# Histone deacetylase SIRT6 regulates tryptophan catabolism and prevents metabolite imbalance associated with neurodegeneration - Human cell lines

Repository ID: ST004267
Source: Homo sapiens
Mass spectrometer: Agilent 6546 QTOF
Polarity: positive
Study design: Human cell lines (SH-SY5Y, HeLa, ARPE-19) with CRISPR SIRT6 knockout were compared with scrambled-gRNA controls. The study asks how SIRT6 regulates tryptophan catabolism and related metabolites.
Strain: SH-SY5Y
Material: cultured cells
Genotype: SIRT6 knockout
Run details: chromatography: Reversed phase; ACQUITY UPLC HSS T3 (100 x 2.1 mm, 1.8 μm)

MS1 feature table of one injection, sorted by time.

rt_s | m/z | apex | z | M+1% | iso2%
1035 | 950.799 | 2.2e4 | - | - | -
1035 | 227.024 | 2.2e4 | - | - | -
1035 | 143.154 | 2.2e4 | - | - | -
1035 | 686.539 | 2.1e4 | 1 | 45 | -
1035 | 794.683 | 2.1e4 | 1 | 57 | -
1035 | 780.669 | 2.0e4 | 1 | 67 | -
1035 | 726.624 | 1.9e4 | 1 | 54 | -
1035 | 916.788 | 1.8e4 | 1 | 59 | -
1035 | 850.745 | 1.8e4 | 1 | 67 | 43
1035 | 948.785 | 1.6e4 | 1 | 56 | -
1037 | 240.180 | 6.1e4 | 1 | 12 | -
1037 | 544.455 | 4.3e4 | 1 | 34 | -
1037 | 904.758 | 3.7e4 | 1 | 63 | -
1037 | 113.071 | 3.0e4 | - | - | -
1037 | 196.154 | 2.4e4 | - | - | -
1037 | 492.403 | 1.9e4 | - | - | -
1037 | 104.023 | 1.6e4 | - | - | -
1037 | 114.066 | 1.6e4 | - | - | -
1038 | 306.169 | 5.2e4 | - | - | -
1038 | 104.107 | 4.5e4 | - | - | -
1038 | 130.097 | 4.5e4 | - | - | -
1038 | 431.383 | 4.1e4 | - | - | -
1039 | 721.505 | 1.3e5 | - | - | -
1039 | 115.123 | 4.8e4 | - | - | -
1039 | 176.139 | 3.2e4 | - | - | -
1040 | 722.506 | 1.0e5 | 1 | 35 | -
1042 | 137.071 | 4.1e4 | - | - | -
1044 | 399.307 | 1.2e5 | 1 | 25 | 5
1044 | 686.437 | 9.7e4 | - | - | -
1044 | 579.494 | 7.0e4 | 1 | 41 | 11
1044 | 206.893 | 3.5e4 | - | - | -
1044 | 96.921 | 2.8e4 | - | - | -
1044 | 173.201 | 2.8e4 | - | - | -
1044 | 274.880 | 2.5e4 | - | - | -
1044 | 208.890 | 2.4e4 | - | - | -
1045 | 217.104 | 6.4e4 | 1 | 10 | -
1045 | 385.291 | 5.4e4 | 1 | 25 | -
1045 | 173.078 | 5.0e4 | - | - | -
1045 | 82.945 | 5.0e4 | - | - | -
1045 | 121.974 | 3.6e4 | - | - | -
1045 | 410.855 | 2.9e4 | - | - | -
1045 | 232.896 | 2.6e4 | - | - | -
1045 | 261.130 | 2.6e4 | - | - | -
1045 | 342.868 | 2.6e4 | - | - | -
1045 | 401.286 | 2.3e4 | 1 | 22 | -
1045 | 478.842 | 2.2e4 | - | - | -
1045 | 311.255 | 2.1e4 | - | - | -
1045 | 344.865 | 1.8e4 | - | - | -
1045 | 412.852 | 1.7e4 | - | - | -
1045 | 480.839 | 1.6e4 | - | - | -
1047 | 216.922 | 1.4e5 | - | - | -
1047 | 355.281 | 8.0e4 | - | - | -
1047 | 148.935 | 7.0e4 | - | - | -
1047 | 284.909 | 4.6e4 | - | - | -
1047 | 218.919 | 4.6e4 | - | - | -
1047 | 185.114 | 4.4e4 | - | - | -
1047 | 341.265 | 2.7e4 | 1 | 23 | -
1047 | 150.932 | 2.5e4 | - | - | -
1047 | 546.829 | 2.4e4 | - | - | -
1047 | 614.816 | 2.0e4 | - | - | -
1047 | 354.894 | 1.8e4 | - | - | -
1047 | 682.803 | 1.8e4 | - | - | -
1047 | 286.906 | 1.7e4 | - | - | -
1048 | 352.897 | 5.6e4 | - | - | -
1048 | 420.884 | 5.4e4 | - | - | -
1048 | 556.858 | 4.9e4 | - | - | -
1048 | 488.871 | 4.9e4 | - | - | -
1048 | 624.845 | 4.0e4 | - | - | -
1048 | 326.876 | 2.4e4 | - | - | -
1048 | 422.881 | 1.8e4 | - | - | -
1048 | 190.901 | 1.7e4 | - | - | -
1048 | 135.003 | 1.7e4 | - | - | -
1049 | 362.925 | 1.3e5 | 1 | 7 | -
1049 | 294.938 | 1.3e5 | - | - | -
1049 | 430.913 | 1.2e5 | 1 | 8 | -
1049 | 498.900 | 9.9e4 | - | - | -
1049 | 566.887 | 8.2e4 | - | - | -
1049 | 634.874 | 7.4e4 | - | - | -
1049 | 702.861 | 6.5e4 | - | - | -
1049 | 65.012 | 6.1e4 | - | - | -
1049 | 770.849 | 5.8e4 | - | - | -
1049 | 325.270 | 5.3e4 | 1 | 23 | -
1049 | 838.836 | 4.8e4 | - | - | -
1049 | 906.823 | 4.1e4 | - | - | -
1049 | 692.833 | 4.0e4 | - | - | -
1049 | 760.820 | 3.3e4 | - | - | -
1049 | 974.810 | 3.1e4 | - | - | -
1049 | 828.807 | 3.0e4 | - | - | -
1049 | 896.795 | 2.7e4 | - | - | -
1049 | 964.782 | 2.3e4 | - | - | -
1049 | 65.024 | 1.6e4 | - | - | -
1050 | 106.950 | 9.3e4 | - | - | -
1050 | 242.925 | 8.3e4 | - | - | -
1050 | 174.938 | 3.5e4 | - | - | -
1050 | 446.886 | 3.4e4 | - | - | -
1050 | 378.899 | 3.4e4 | - | - | -
1050 | 514.874 | 3.2e4 | - | - | -
1050 | 310.912 | 3.2e4 | - | - | -
1050 | 582.861 | 2.5e4 | - | - | -
1050 | 786.822 | 2.2e4 | - | - | -
1050 | 650.848 | 2.1e4 | - | - | -
1050 | 718.835 | 2.0e4 | - | - | -
1050 | 854.810 | 1.9e4 | - | - | -
1050 | 201.232 | 1.8e4 | - | - | -
1050 | 922.797 | 1.6e4 | - | - | -
1052 | 79.989 | 7.3e4 | - | - | -
1052 | 162.907 | 1.8e4 | - | - | -
1053 | 312.362 | 9.3e4 | 1 | 22 | -
1053 | 284.330 | 7.8e4 | 1 | 19 | -
1053 | 141.113 | 6.6e4 | - | - | -
1053 | 851.463 | 6.2e4 | 1 | 47 | -
1053 | 131.037 | 4.9e4 | - | - | -
1053 | 194.153 | 3.6e4 | - | - | -
1053 | 165.113 | 3.1e4 | - | - | -
1053 | 258.278 | 2.2e4 | - | - | -
1053 | 881.510 | 1.8e4 | 1 | 46 | -
1054 | 829.481 | 1.2e5 | 1 | 45 | -
1054 | 177.134 | 1.0e5 | - | - | -
1054 | 59.060 | 1.0e5 | - | - | -
1054 | 408.367 | 9.9e4 | 1 | 26 | -
1054 | 257.147 | 8.8e4 | 1 | 12 | -
1054 | 452.393 | 8.6e4 | 1 | 30 | -
1054 | 680.478 | 7.4e4 | 1 | 44 | 12
1054 | 824.526 | 7.1e4 | 1 | 43 | 20
1054 | 176.139 | 6.3e4 | - | - | -
1054 | 540.445 | 6.3e4 | 1 | 34 | -
1054 | 364.341 | 5.9e4 | 1 | 22 | -
1054 | 904.588 | 5.1e4 | 1 | 51 | -
1054 | 931.525 | 3.4e4 | 1 | 56 | -
1054 | 798.509 | 2.7e4 | 1 | 50 | -
1054 | 879.496 | 2.7e4 | 1 | 53 | -
1054 | 853.478 | 2.6e4 | 1 | 47 | -
1054 | 802.512 | 2.5e4 | 1 | 59 | -
1054 | 174.017 | 2.5e4 | - | - | -
1054 | 664.456 | 2.3e4 | - | - | -
1054 | 919.450 | 2.3e4 | 1 | 61 | -
1054 | 874.541 | 2.1e4 | 1 | 44 | -
1054 | 298.346 | 2.1e4 | - | - | -
1054 | 658.508 | 2.1e4 | - | - | -
1054 | 253.140 | 2.0e4 | - | - | -
1054 | 672.523 | 2.0e4 | 1 | 42 | -
1054 | 825.447 | 1.9e4 | - | - | -
1054 | 574.539 | 1.6e4 | 1 | 49 | -
1055 | 496.419 | 8.4e4 | 1 | 31 | 7
1055 | 482.404 | 7.7e4 | 1 | 26 | -
1055 | 438.378 | 7.2e4 | 1 | 25 | -
1055 | 394.351 | 6.6e4 | 1 | 25 | -
1055 | 526.430 | 6.1e4 | 1 | 33 | -
1055 | 139.050 | 4.8e4 | - | - | -
1055 | 194.117 | 4.5e4 | - | - | -
1055 | 584.471 | 4.3e4 | 1 | 33 | -
1055 | 720.551 | 4.1e4 | 1 | 46 | -
1055 | 468.388 | 3.9e4 | 1 | 28 | -
1055 | 424.362 | 3.5e4 | - | - | -
1055 | 614.482 | 3.0e4 | 1 | 37 | -
1055 | 350.326 | 2.9e4 | 1 | 28 | -
1055 | 628.497 | 2.7e4 | 1 | 45 | -
1055 | 556.440 | 2.4e4 | 1 | 38 | -
1055 | 857.661 | 1.9e4 | 1 | 59 | -
1055 | 195.122 | 1.8e4 | - | - | -
1057 | 570.456 | 4.6e4 | 1 | 33 | -
1057 | 512.414 | 3.5e4 | - | - | -
1057 | 600.466 | 1.7e4 | 1 | 45 | -
1058 | 931.733 | 4.7e4 | 1 | 62 | 32
1058 | 905.717 | 3.5e4 | 1 | 54 | 27
1058 | 380.336 | 2.7e4 | 1 | 28 | -
1058 | 708.571 | 2.2e4 | 1 | 49 | -
1058 | 957.749 | 2.0e4 | 1 | 82 | 37
1058 | 828.473 | 1.7e4 | - | - | -
1059 | 272.258 | 4.1e4 | - | - | -
1059 | 890.748 | 3.6e4 | 1 | 32 | -
1059 | 116.107 | 3.4e4 | - | - | -
1059 | 294.239 | 2.4e4 | - | - | -
1059 | 368.424 | 2.0e4 | - | - | -
1060 | 120.065 | 6.3e4 | - | - | -
1060 | 103.955 | 5.6e4 | - | - | -
1060 | 806.491 | 4.4e4 | - | - | -
1060 | 725.507 | 4.2e4 | 1 | 41 | -
1062 | 834.520 | 3.6e4 | 1 | 46 | -
1062 | 105.953 | 2.4e4 | - | - | -
1062 | 191.040 | 1.8e4 | - | - | -
1063 | 173.201 | 5.1e4 | - | - | -
1063 | 803.465 | 3.7e4 | 1 | 81 | -
1063 | 504.358 | 3.0e4 | 1 | 36 | -
1063 | 76.039 | 2.8e4 | - | - | -
1063 | 831.493 | 2.7e4 | 1 | 53 | -
1063 | 374.035 | 2.1e4 | - | - | -
1063 | 855.495 | 2.1e4 | 1 | 86 | -
1063 | 836.538 | 1.7e4 | 1 | 75 | -
1063 | 810.521 | 1.6e4 | 1 | 46 | -
1064 | 330.072 | 1.4e5 | 1 | 15 | 7
1064 | 812.539 | 1.2e5 | 1 | 44 | 17
1064 | 148.060 | 1.1e5 | 1 | 7 | -
1064 | 784.510 | 8.3e4 | 1 | 49 | -
1064 | 909.544 | 7.6e4 | 1 | 54 | 21
1064 | 807.498 | 4.4e4 | 1 | 59 | -
1064 | 352.054 | 4.2e4 | - | - | -
1064 | 782.492 | 4.0e4 | 1 | 49 | -
1064 | 788.540 | 2.9e4 | 1 | 47 | -
1064 | 169.058 | 2.9e4 | - | - | -
1064 | 123.091 | 2.6e4 | - | - | -
1064 | 862.553 | 1.8e4 | 1 | 59 | -
1065 | 760.510 | 4.7e4 | 1 | 51 | -
1065 | 840.572 | 3.7e4 | 1 | 58 | 18
1065 | 887.561 | 2.5e4 | 1 | 56 | -
1065 | 718.536 | 2.5e4 | 1 | 50 | -
1065 | 758.494 | 2.5e4 | 1 | 46 | -
1065 | 732.479 | 2.1e4 | 1 | 52 | -
1065 | 106.049 | 2.1e4 | - | - | -
1065 | 689.557 | 2.0e4 | 1 | 46 | -
1065 | 734.493 | 1.8e4 | 1 | 50 | -
1065 | 222.954 | 1.6e4 | - | - | -
1065 | 346.046 | 1.6e4 | - | - | -
1067 | 124.087 | 1.4e5 | 1 | 7 | -
1067 | 182.961 | 4.4e4 | 1 | 15 | -
1067 | 547.470 | 2.9e4 | 1 | 41 | 25
1067 | 627.533 | 1.7e4 | 1 | 52 | -
1068 | 100.112 | 6.2e4 | - | - | -
1068 | 134.044 | 2.8e4 | - | - | -
1069 | 265.111 | 1.3e5 | 1 | 14 | 6
1069 | 158.165 | 3.8e4 | - | - | -
1069 | 502.257 | 1.7e4 | - | - | -
1069 | 175.119 | 1.6e4 | - | - | -
1072 | 211.946 | 3.4e4 | - | - | -
1072 | 938.457 | 3.1e4 | 2 | 92 | -
1072 | 952.462 | 3.0e4 | - | - | -
1072 | 432.213 | 2.1e4 | 2 | 49 | -
1072 | 286.906 | 2.0e4 | - | - | -
1072 | 472.244 | 1.8e4 | 2 | 51 | -
1073 | 291.889 | 1.3e5 | 1 | 11 | 76
1073 | 101.964 | 9.7e4 | - | - | -
1073 | 332.915 | 9.5e4 | 1 | 16 | 75
1073 | 226.012 | 6.7e4 | 1 | 10 | 40
1073 | 380.208 | 6.5e4 | 1 | 24 | 39
1073 | 74.530 | 6.3e4 | - | - | -
1073 | 126.967 | 4.5e4 | - | - | -
1073 | 144.957 | 3.4e4 | - | - | -
1073 | 423.742 | 3.4e4 | 2 | 60 | -
1073 | 322.887 | 3.3e4 | - | - | -
1073 | 324.882 | 3.3e4 | - | - | -
1073 | 295.881 | 3.2e4 | - | - | -
1073 | 144.990 | 2.8e4 | - | - | -
1073 | 336.907 | 2.5e4 | - | - | -
1073 | 257.939 | 2.3e4 | - | - | -
1073 | 169.045 | 2.0e4 | - | - | -
1073 | 424.741 | 1.8e4 | - | - | -
1073 | 204.991 | 1.7e4 | - | - | -
1073 | 444.255 | 1.7e4 | 2 | 73 | -
1073 | 82.537 | 1.6e4 | - | - | -
1073 | 829.863 | 1.6e4 | 2 | 75 | -
1073 | 133.930 | 1.6e4 | - | - | -
1074 | 113.017 | 1.4e5 | - | - | -
1074 | 93.503 | 1.4e5 | - | - | -
1074 | 801.904 | 1.3e5 | 2 | 82 | -
1074 | 112.519 | 1.3e5 | - | - | -
1074 | 98.961 | 1.2e5 | - | - | -
1074 | 174.956 | 9.0e4 | - | - | -
1074 | 74.032 | 6.8e4 | - | - | -
1074 | 176.953 | 6.4e4 | - | - | -
1074 | 126.960 | 6.4e4 | - | - | -
1074 | 138.980 | 6.0e4 | - | - | -
1074 | 53.018 | 5.1e4 | - | - | -
1074 | 100.956 | 4.8e4 | - | - | -
1074 | 202.996 | 4.2e4 | - | - | -
1074 | 93.005 | 4.2e4 | - | - | -
1074 | 114.016 | 4.0e4 | - | - | -
1074 | 147.952 | 3.4e4 | - | - | -
1074 | 94.045 | 3.2e4 | - | - | -
1074 | 71.492 | 3.1e4 | - | - | -
1074 | 139.987 | 2.4e4 | - | - | -
1074 | 99.512 | 2.3e4 | - | - | -
1074 | 70.494 | 2.3e4 | - | - | -
1074 | 72.990 | 2.3e4 | - | - | -
1074 | 115.964 | 2.0e4 | - | - | -
1074 | 223.996 | 2.0e4 | - | - | -
1074 | 178.949 | 1.6e4 | - | - | -
1074 | 185.998 | 1.6e4 | - | - | -
1074 | 97.953 | 1.6e4 | - | - | -
1074 | 103.962 | 1.6e4 | - | - | -
1075 | 815.919 | 1.2e5 | 2 | 88 | -
1075 | 284.910 | 4.6e4 | 1 | 22 | -
1075 | 952.963 | 2.9e4 | 2 | 99 | -
1075 | 288.892 | 2.5e4 | - | - | -
1075 | 534.938 | 2.5e4 | 3 | 73 | -
1075 | 273.916 | 1.9e4 | - | - | -
1077 | 851.929 | 1.9e4 | 2 | 100 | -
1077 | 156.076 | 1.9e4 | - | - | -
1077 | 256.915 | 1.8e4 | - | - | -
1078 | 110.008 | 1.2e5 | - | - | -
1078 | 195.993 | 8.3e4 | 1 | 15 | -
1078 | 82.022 | 7.4e4 | - | - | -
1078 | 154.967 | 4.5e4 | - | - | -
1078 | 109.521 | 4.5e4 | - | - | -
1078 | 84.959 | 3.8e4 | - | - | -
1078 | 544.282 | 3.1e4 | 3 | 63 | -
1078 | 839.913 | 2.8e4 | 2 | 88 | -
1078 | 68.495 | 2.7e4 | - | - | -
1078 | 143.996 | 1.6e4 | - | - | -
1079 | 102.034 | 7.0e4 | - | - | -
1079 | 806.933 | 4.8e4 | 2 | 82 | -
1079 | 171.959 | 4.8e4 | - | - | -
1079 | 792.917 | 4.4e4 | 2 | 87 | -
1079 | 87.509 | 4.2e4 | - | - | -
1079 | 83.517 | 2.7e4 | - | - | -
1079 | 814.421 | 2.6e4 | 2 | 78 | -
1079 | 800.405 | 2.2e4 | 2 | 100 | -
1079 | 830.929 | 2.0e4 | 2 | 79 | -
1079 | 110.509 | 1.9e4 | - | - | -
1079 | 130.521 | 1.8e4 | - | - | -
1079 | 631.970 | 1.7e4 | 3 | 82 | -
1080 | 811.953 | 7.0e4 | 2 | 87 | -
1080 | 814.965 | 3.8e4 | 2 | 81 | -
1082 | 947.451 | 4.1e4 | 2 | 91 | -
1082 | 639.223 | 2.1e4 | 1 | 29 | -
1082 | 541.638 | 1.8e4 | 3 | 95 | -
1083 | 773.944 | 6.6e4 | 2 | 83 | -
1083 | 892.979 | 5.5e4 | 2 | 84 | -
1083 | 966.979 | 1.9e4 | 2 | 96 | -
1083 | 710.413 | 1.7e4 | 2 | 79 | -
1083 | 910.485 | 1.7e4 | 2 | 98 | -
1084 | 366.139 | 1.0e5 | 1 | 18 | -
1084 | 787.959 | 8.1e4 | 2 | 84 | -
1084 | 890.654 | 4.5e4 | 1 | 56 | -
1084 | 924.501 | 2.4e4 | 2 | 107 | -
1084 | 745.249 | 2.3e4 | 1 | 41 | -
1084 | 204.086 | 1.7e4 | - | - | -
1085 | 184.073 | 7.1e4 | - | - | -
1085 | 654.667 | 1.7e4 | - | - | -
1085 | 595.655 | 1.6e4 | 3 | 94 | -
1087 | 920.996 | 2.4e4 | - | - | -
1087 | 789.465 | 2.2e4 | - | - | -
1087 | 970.981 | 2.2e4 | 2 | 104 | -
1087 | 647.657 | 1.7e4 | 3 | 88 | -
1088 | 96.011 | 3.3e4 | - | - | -
1088 | 704.356 | 2.7e4 | 3 | 104 | -
1088 | 919.688 | 2.4e4 | 1 | 43 | -
1088 | 125.964 | 1.6e4 | - | - | -
1088 | 941.471 | 1.6e4 | 2 | 94 | -
1089 | 149.988 | 9.6e4 | 1 | 13 | -
1089 | 919.491 | 8.3e4 | 2 | 99 | -
1089 | 140.951 | 4.9e4 | - | - | -
1089 | 980.994 | 3.7e4 | 2 | 95 | -
1089 | 348.069 | 3.7e4 | - | - | -
1089 | 930.481 | 3.2e4 | 2 | 89 | -
1089 | 152.477 | 3.1e4 | - | - | -
1089 | 454.154 | 2.8e4 | - | - | -
1089 | 116.524 | 2.1e4 | - | - | -
1089 | 181.977 | 1.9e4 | - | - | -
1089 | 613.999 | 1.8e4 | - | - | -
1090 | 934.008 | 2.7e4 | 2 | 61 | -
1090 | 946.451 | 2.1e4 | 2 | 92 | -
1090 | 274.091 | 1.9e4 | - | - | -
1090 | 772.378 | 1.8e4 | - | - | -
1092 | 918.685 | 4.5e4 | - | - | -
1092 | 613.329 | 3.0e4 | 3 | 100 | -
1092 | 654.332 | 2.2e4 | 1 | 33 | -
1093 | 292.102 | 5.7e4 | 1 | 16 | -
1094 | 933.506 | 2.9e4 | 1 | 58 | -
1094 | 884.738 | 2.3e4 | 3 | 129 | -
1100 | 917.403 | 3.5e4 | - | - | -
1102 | 916.398 | 3.3e4 | 3 | 133 | -
1102 | 925.741 | 2.1e4 | 3 | 115 | -
1103 | 917.067 | 4.4e4 | - | - | -
1103 | 687.801 | 2.0e4 | 1 | 30 | -
1103 | 758.013 | 2.0e4 | 3 | 104 | -
1103 | 162.907 | 1.7e4 | - | - | -
1104 | 917.737 | 2.2e4 | - | - | -
1104 | 749.341 | 1.9e4 | 3 | 123 | -
1104 | 131.930 | 1.9e4 | - | - | -
1108 | 241.883 | 4.0e4 | 1 | 18 | -
1108 | 165.982 | 2.1e4 | - | - | -
1109 | 282.910 | 7.7e4 | 1 | 20 | -
1112 | 763.345 | 3.1e4 | 3 | 107 | -
1113 | 122.089 | 1.6e4 | - | - | -
1121 | 97.529 | 1.8e4 | - | - | -
1128 | 77.015 | 1.6e4 | - | - | -
1131 | 199.029 | 4.1e4 | - | - | -
1147 | 109.022 | 4.0e4 | - | - | -
1148 | 247.943 | 1.9e4 | - | - | -
1149 | 153.982 | 5.2e4 | - | - | -
1149 | 209.945 | 1.7e4 | - | - | -
1152 | 200.994 | 4.2e4 | - | - | -
1152 | 261.490 | 1.7e4 | - | - | -
1153 | 141.966 | 3.9e4 | - | - | -
1153 | 98.512 | 3.3e4 | - | - | -
1153 | 328.914 | 2.2e4 | 1 | 23 | -
1154 | 81.937 | 8.0e4 | - | - | -
1154 | 110.521 | 6.7e4 | - | - | -
1154 | 318.886 | 1.8e4 | 1 | 24 | -
1157 | 287.888 | 7.5e4 | 1 | 14 | 8
1157 | 113.963 | 4.5e4 | - | - | -
1158 | 172.956 | 1.4e5 | - | - | -
1158 | 131.929 | 3.5e4 | - | - | -
1158 | 72.937 | 2.8e4 | - | - | -
1158 | 127.961 | 1.9e4 | - | - | -
1158 | 98.008 | 1.7e4 | - | - | -
1158 | 349.447 | 1.6e4 | - | - | -
1159 | 180.989 | 1.0e5 | - | - | -
1159 | 181.988 | 4.9e4 | - | - | -
1159 | 109.943 | 4.7e4 | - | - | -
